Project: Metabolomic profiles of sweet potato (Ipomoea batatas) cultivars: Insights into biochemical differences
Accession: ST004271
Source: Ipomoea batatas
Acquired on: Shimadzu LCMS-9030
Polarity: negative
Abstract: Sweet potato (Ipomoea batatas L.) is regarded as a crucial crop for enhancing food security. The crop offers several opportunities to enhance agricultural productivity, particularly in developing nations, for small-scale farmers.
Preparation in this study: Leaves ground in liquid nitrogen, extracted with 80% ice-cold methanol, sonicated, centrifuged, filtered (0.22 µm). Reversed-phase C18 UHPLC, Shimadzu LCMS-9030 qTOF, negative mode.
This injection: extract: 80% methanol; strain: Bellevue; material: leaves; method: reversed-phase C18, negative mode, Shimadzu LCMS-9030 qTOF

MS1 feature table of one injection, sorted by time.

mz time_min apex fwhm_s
447.4976 7.40 1.3e3 17
580.1308 7.40 1.3e3 3
446.9433 7.40 1.2e3 10
597.1776 7.40 1.0e3 4
445.1935 7.40 2.9e3 2
445.1513 7.40 2.3e3 2
447.1737 7.40 1.8e3 16
447.3499 7.40 1.1e3 1
595.1689 7.41 2.2e3 3
446.8677 7.41 1.9e3 10
548.1675 7.41 1.8e3 11
546.2727 7.41 1.5e3 2
923.5275 7.41 1.3e3 8
974.4044 7.41 1.3e3 8
891.6477 7.41 1.1e3 4
446.5718 7.41 2.8e3 16
476.1875 7.41 1.7e3 2
447.1227 7.41 1.5e3 8
891.6280 7.41 9.8e2 6
600.1710 7.41 9.8e2 8
446.5469 7.42 2.4e3 15
579.1299 7.42 1.2e3 1
958.5454 7.42 2.3e3 5
911.5288 7.42 1.1e3 6
476.1634 7.42 1.1e3 1
482.4141 7.42 9.8e2 2
443.4277 7.42 9.6e2 2
881.4884 7.42 1.9e3 7
481.4074 7.42 1.8e3 9
476.1954 7.42 1.4e3 1
596.4097 7.42 1.4e3 2
579.1478 7.42 1.0e3 3
445.6037 7.43 3.1e3 10
447.1458 7.43 2.8e3 8
446.4948 7.43 2.8e3 17
446.3213 7.43 2.4e3 11
922.5242 7.43 2.4e3 7
927.5025 7.43 2.3e3 6
447.0019 7.43 2.0e3 8
953.5665 7.43 1.5e3 6
481.3624 7.43 1.3e3 7
975.4068 7.43 1.0e3 6
448.5406 7.43 9.2e2 11
446.6000 7.43 3.1e3 14
446.6474 7.43 2.9e3 8
916.5032 7.43 1.1e3 4
447.8098 7.43 1.0e3 10
446.1727 7.43 3.9e3 8
481.3896 7.43 3.6e3 4
446.7741 7.43 3.1e3 9
447.5808 7.43 2.0e3 9
477.4099 7.43 1.9e3 2
447.6932 7.43 1.9e3 7
476.3838 7.43 1.4e3 6
484.2664 7.43 1.2e3 9
481.7762 7.43 9.3e2 2
448.6205 7.43 9.0e2 11
949.4844 7.44 3.5e3 7
446.4224 7.44 3.4e3 9
446.6264 7.44 3.2e3 10
446.8373 7.44 2.8e3 9
446.1465 7.44 2.7e3 11
446.4688 7.44 1.8e3 8
448.1153 7.44 1.6e3 7
963.5246 7.44 1.2e3 6
446.0982 7.44 4.0e3 6
445.8532 7.44 3.8e3 6
445.5771 7.44 3.8e3 15
446.3463 7.44 3.4e3 15
445.6214 7.44 2.9e3 10
447.0360 7.44 2.4e3 9
447.6099 7.44 1.7e3 11
595.4151 7.44 1.7e3 5
555.3989 7.44 1.6e3 9
477.3997 7.44 1.6e3 2
606.2450 7.44 1.4e3 10
447.7575 7.44 1.2e3 9
894.4910 7.44 1.2e3 7
447.9828 7.44 1.0e3 8
279.1632 7.44 9.0e2 3
446.3946 7.45 3.9e3 10
445.9479 7.45 3.7e3 9
446.7221 7.45 3.5e3 10
443.4172 7.45 1.6e3 2
928.5056 7.45 1.2e3 6
445.0264 7.45 9.8e2 1
448.1496 7.45 9.0e2 12
446.6724 7.45 3.4e3 12
446.5220 7.45 3.0e3 15
915.4716 7.45 2.6e3 3
446.9714 7.45 1.6e3 11
443.4452 7.45 1.2e3 1
447.0995 7.45 2.3e3 10
447.6399 7.45 2.2e3 7
447.5486 7.45 1.4e3 4
447.3311 7.45 1.3e3 4
447.3725 7.45 1.2e3 5
543.1677 7.46 4.0e3 10
446.7460 7.46 3.2e3 14
605.2420 7.46 3.1e3 10
446.6982 7.46 3.1e3 12
446.1270 7.46 2.9e3 8
446.8037 7.46 2.6e3 12
915.4967 7.46 2.4e3 3
595.4031 7.46 1.7e3 2
448.0137 7.46 1.2e3 11
607.1998 7.46 9.5e2 7
556.4058 7.46 2.3e3 1
555.9660 7.46 2.3e3 2
447.7219 7.46 1.7e3 6
482.3820 7.46 1.6e3 1
556.4963 7.46 1.1e3 2
555.6882 7.47 1.5e3 2
448.5936 7.47 9.8e2 11
556.7766 7.47 9.0e2 6
446.4493 7.47 1.4e3 13
555.8735 7.47 1.3e3 2
448.0812 7.47 1.2e3 10
555.6414 7.47 1.2e3 1
555.5727 7.47 2.1e3 2
556.8081 7.47 1.4e3 7
448.0464 7.47 1.3e3 16
448.5134 7.47 1.0e3 10
556.1545 7.48 3.6e3 3
555.9991 7.48 2.2e3 2
445.1581 7.48 2.2e3 2
555.6012 7.48 2.1e3 3
447.0690 7.48 2.1e3 14
556.0933 7.48 1.8e3 3
557.3945 7.48 1.4e3 3
557.1693 7.48 1.4e3 3
555.8547 7.48 1.3e3 3
555.8036 7.48 1.3e3 3
445.1069 7.48 1.3e3 3
557.9732 7.48 1.0e3 1
447.4356 7.48 9.1e2 8
556.4638 7.48 1.2e3 3
476.4012 7.48 9.4e2 3
446.8953 7.49 1.5e3 14
556.0705 7.49 1.4e3 2
481.3759 7.49 2.7e3 4
556.8607 7.49 1.8e3 1
555.7775 7.49 1.3e3 3
966.5866 7.49 1.2e3 13
961.3652 7.49 1.1e3 17
443.3682 7.49 1.0e3 2
879.4106 7.49 9.6e2 18
556.6350 7.49 9.4e2 2
556.2306 7.49 2.1e3 3
556.7211 7.49 9.7e2 5
556.1775 7.50 3.8e3 4
555.5349 7.50 2.5e3 4
445.1746 7.50 1.9e3 2
557.4164 7.50 1.8e3 6
555.8298 7.50 1.7e3 2
556.7487 7.50 9.7e2 6
557.1397 7.50 1.5e3 3
556.6067 7.50 1.3e3 1
557.0357 7.50 9.9e2 4
572.2937 7.50 2.3e3 7
556.6902 7.50 1.2e3 7
556.8891 7.51 2.2e3 3
546.2916 7.51 1.3e3 2
559.2925 7.51 1.6e3 9
556.5126 7.51 1.6e3 2
556.0208 7.51 1.2e3 1
555.9181 7.52 1.7e3 2
556.9172 7.52 1.5e3 5
556.4992 7.52 1.4e3 2
557.4477 7.52 1.0e3 8
447.5249 7.52 1.4e3 8
555.5195 7.53 2.0e3 2
555.9878 7.53 1.5e3 1
555.6813 7.53 1.4e3 2
556.5750 7.53 1.1e3 3
353.2494 7.53 1.6e3 4
637.2593 7.53 1.1e3 6
556.1481 7.54 1.4e3 2
556.4109 7.54 2.5e3 3
447.5462 7.54 1.6e3 2
555.5719 7.54 1.1e3 1
445.5539 7.55 2.2e3 2
545.2857 7.55 1.8e3 2
445.4628 7.55 1.4e3 2
854.4695 7.55 9.5e2 13
636.2560 7.55 3.7e3 6
556.1259 7.55 2.4e3 2
556.4482 7.55 1.8e3 4
555.9078 7.55 1.7e3 2
278.1560 7.56 2.1e3 2
445.5311 7.56 1.7e3 5
555.5920 7.56 1.0e3 3
446.0722 7.56 2.9e3 6
853.4660 7.56 2.0e3 13
555.9979 7.56 1.0e3 2
445.9241 7.56 3.1e3 16
408.2245 7.57 3.3e3 9
543.2141 7.57 2.9e3 18
555.9369 7.57 1.3e3 3
130.9438 7.57 1.0e3 13
